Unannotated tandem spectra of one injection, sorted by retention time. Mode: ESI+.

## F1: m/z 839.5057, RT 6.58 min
mz | 194.117 | 298.167 | 422.243 | 423.248 | 547.328 | 548.330 | 549.332 | 714.419 | 715.427 | 839.506
Abund | 195 | 214 | 521 | 213 | 1000 | 388 | 143 | 141 | 167 | 932

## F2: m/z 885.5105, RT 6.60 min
mz | 180.102 | 301.155 | 343.164 | 468.248 | 469.250 | 593.333 | 594.335 | 595.340 | 760.425 | 885.510
Abund | 86 | 151 | 353 | 325 | 97 | 1000 | 401 | 89 | 135 | 291

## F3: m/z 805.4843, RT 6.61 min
mz | 148.112 | 180.102 | 181.105 | 209.128 | 293.185 | 305.186 | 388.222 | 501.305 | 513.306 | 514.309
Abund | 291 | 1000 | 141 | 273 | 84 | 465 | 220 | 155 | 927 | 244

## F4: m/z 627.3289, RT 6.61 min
mz | 150.090 | 166.068 | 168.100 | 180.101 | 210.057 | 275.175 | 276.178 | 293.184 | 294.188 | 335.142
Abund | 346 | 165 | 245 | 360 | 387 | 1000 | 184 | 502 | 126 | 590

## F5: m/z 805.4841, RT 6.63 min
mz | 148.112 | 180.101 | 181.104 | 209.128 | 305.185 | 306.189 | 388.221 | 501.305 | 513.305 | 514.307
Abund | 206 | 1000 | 110 | 234 | 469 | 67 | 189 | 106 | 757 | 244

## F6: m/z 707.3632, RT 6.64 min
mz | 168.101 | 180.101 | 290.102 | 439.185 | 457.194 | 564.268 | 582.280 | 583.283 | 595.346 | 707.364
Abund | 74 | 209 | 133 | 101 | 140 | 125 | 370 | 107 | 84 | 1000

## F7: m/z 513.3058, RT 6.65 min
mz | 126.089 | 149.095 | 166.084 | 168.101 | 180.102 | 181.104 | 188.067 | 220.090 | 357.181 | 387.266
Abund | 248 | 188 | 225 | 289 | 1000 | 185 | 237 | 184 | 218 | 261

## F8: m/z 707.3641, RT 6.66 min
mz | 180.101 | 290.102 | 439.186 | 457.196 | 470.261 | 564.270 | 582.280 | 583.283 | 595.349 | 707.363
Abund | 180 | 122 | 124 | 250 | 78 | 111 | 395 | 118 | 110 | 1000

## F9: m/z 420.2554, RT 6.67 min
mz | 108.080 | 126.091 | 168.102 | 180.102 | 272.152 | 293.187 | 295.143 | 297.157 | 298.169 | 299.173
Abund | 249 | 230 | 1000 | 186 | 361 | 226 | 233 | 297 | 933 | 259

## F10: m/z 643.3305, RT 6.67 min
mz | 166.086 | 168.104 | 180.101 | 181.104 | 291.169 | 303.169 | 304.172 | 305.184 | 433.199 | 486.261
Abund | 113 | 173 | 1000 | 141 | 83 | 355 | 112 | 222 | 87 | 82

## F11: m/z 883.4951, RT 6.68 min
mz | 343.164 | 466.233 | 468.248 | 469.254 | 593.333 | 758.410 | 759.417 | 760.424 | 881.479 | 883.495
Abund | 202 | 298 | 205 | 106 | 419 | 205 | 128 | 153 | 150 | 1000

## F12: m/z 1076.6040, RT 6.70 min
mz | 155.069 | 180.102 | 181.103 | 293.187 | 305.183 | 593.326 | 595.350 | 596.348 | 1074.600 | 1076.607
Abund | 80 | 176 | 85 | 91 | 85 | 71 | 125 | 59 | 73 | 1000

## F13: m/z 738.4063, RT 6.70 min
mz | 168.103 | 180.101 | 181.105 | 206.083 | 293.185 | 305.185 | 309.141 | 434.227 | 435.234 | 470.269
Abund | 74 | 1000 | 129 | 45 | 59 | 126 | 50 | 226 | 70 | 54

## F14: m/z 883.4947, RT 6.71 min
mz | 180.101 | 343.165 | 466.232 | 468.248 | 591.315 | 593.330 | 758.411 | 759.416 | 881.479 | 883.494
Abund | 128 | 178 | 394 | 189 | 212 | 346 | 249 | 143 | 214 | 1000

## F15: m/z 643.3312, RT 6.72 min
mz | 168.102 | 180.101 | 206.079 | 223.107 | 301.153 | 303.169 | 305.185 | 429.164 | 433.197 | 516.231
Abund | 231 | 1000 | 182 | 638 | 351 | 494 | 183 | 249 | 284 | 646

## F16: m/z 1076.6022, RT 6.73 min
mz | 155.067 | 180.102 | 293.186 | 305.184 | 595.350 | 611.338 | 635.310 | 759.410 | 1074.583 | 1076.603
Abund | 76 | 173 | 78 | 64 | 62 | 47 | 44 | 52 | 89 | 1000

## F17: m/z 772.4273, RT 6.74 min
mz | 168.102 | 180.101 | 206.081 | 293.186 | 303.167 | 352.147 | 357.177 | 647.343 | 648.347 | 772.427
Abund | 120 | 565 | 276 | 161 | 200 | 248 | 200 | 258 | 189 | 1000

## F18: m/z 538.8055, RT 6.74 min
mz | 108.080 | 126.092 | 166.086 | 168.101 | 180.102 | 293.189 | 446.252 | 446.750 | 537.298 | 538.807
Abund | 140 | 414 | 132 | 280 | 1000 | 173 | 468 | 316 | 132 | 155

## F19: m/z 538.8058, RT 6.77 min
mz | 107.087 | 126.091 | 137.095 | 168.100 | 180.102 | 233.127 | 265.185 | 446.255 | 446.755 | 538.806
Abund | 153 | 445 | 159 | 190 | 1000 | 186 | 186 | 578 | 167 | 187

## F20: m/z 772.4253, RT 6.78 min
mz | 168.101 | 180.101 | 206.080 | 303.169 | 352.148 | 357.180 | 470.265 | 482.263 | 647.340 | 772.426
Abund | 185 | 742 | 267 | 243 | 194 | 173 | 182 | 155 | 309 | 1000

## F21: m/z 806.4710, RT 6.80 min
mz | 168.102 | 180.101 | 181.105 | 210.112 | 222.114 | 305.185 | 306.186 | 502.287 | 515.299 | 803.460
Abund | 75 | 1000 | 146 | 173 | 73 | 242 | 57 | 188 | 57 | 61

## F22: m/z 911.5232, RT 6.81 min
mz | 126.090 | 168.106 | 180.102 | 181.104 | 293.185 | 305.185 | 619.353 | 786.437 | 909.502 | 911.528
Abund | 143 | 140 | 447 | 114 | 227 | 123 | 109 | 271 | 112 | 1000

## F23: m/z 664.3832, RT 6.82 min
mz | 168.101 | 180.102 | 181.103 | 235.123 | 396.227 | 414.216 | 415.224 | 539.301 | 540.305 | 664.385
Abund | 228 | 635 | 214 | 177 | 199 | 618 | 1000 | 329 | 351 | 761

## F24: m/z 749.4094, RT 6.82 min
mz | 166.086 | 180.102 | 210.112 | 293.186 | 305.186 | 332.149 | 335.197 | 336.198 | 397.208 | 457.234
Abund | 326 | 800 | 473 | 338 | 241 | 570 | 1000 | 343 | 241 | 509

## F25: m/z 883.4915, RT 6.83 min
mz | 168.103 | 180.102 | 303.170 | 305.186 | 464.212 | 466.227 | 589.329 | 595.348 | 881.479 | 883.487
Abund | 397 | 1000 | 325 | 300 | 391 | 478 | 313 | 361 | 827 | 742

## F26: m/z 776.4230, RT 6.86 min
mz | 180.101 | 301.152 | 303.170 | 305.185 | 359.158 | 360.163 | 470.259 | 484.243 | 485.247 | 774.437
Abund | 961 | 223 | 223 | 205 | 1000 | 215 | 250 | 524 | 207 | 279

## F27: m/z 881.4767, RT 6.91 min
mz | 180.101 | 424.258 | 464.218 | 465.220 | 466.225 | 589.301 | 590.304 | 591.313 | 756.394 | 881.479
Abund | 87 | 56 | 1000 | 291 | 71 | 600 | 230 | 76 | 68 | 255

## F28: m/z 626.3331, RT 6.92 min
mz | 192.102 | 210.112 | 336.170 | 337.174 | 483.239 | 500.242 | 501.249 | 502.252 | 503.254 | 626.333
Abund | 75 | 146 | 210 | 41 | 67 | 41 | 1000 | 309 | 56 | 270

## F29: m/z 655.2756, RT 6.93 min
mz | 126.091 | 166.083 | 168.101 | 180.101 | 301.151 | 303.171 | 335.194 | 596.260 | 597.266 | 655.275
Abund | 16 | 25 | 29 | 80 | 23 | 19 | 30 | 25 | 26 | 1000

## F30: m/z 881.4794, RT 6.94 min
mz | 180.100 | 301.152 | 424.259 | 464.217 | 465.219 | 589.301 | 590.303 | 593.330 | 756.399 | 881.480
Abund | 277 | 121 | 142 | 1000 | 295 | 532 | 223 | 116 | 143 | 357

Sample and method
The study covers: Homo sapiens, Rattus norvegicus
MS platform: maXis
Preparation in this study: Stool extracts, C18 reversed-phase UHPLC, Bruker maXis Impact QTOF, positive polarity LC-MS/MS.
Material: stool
Method: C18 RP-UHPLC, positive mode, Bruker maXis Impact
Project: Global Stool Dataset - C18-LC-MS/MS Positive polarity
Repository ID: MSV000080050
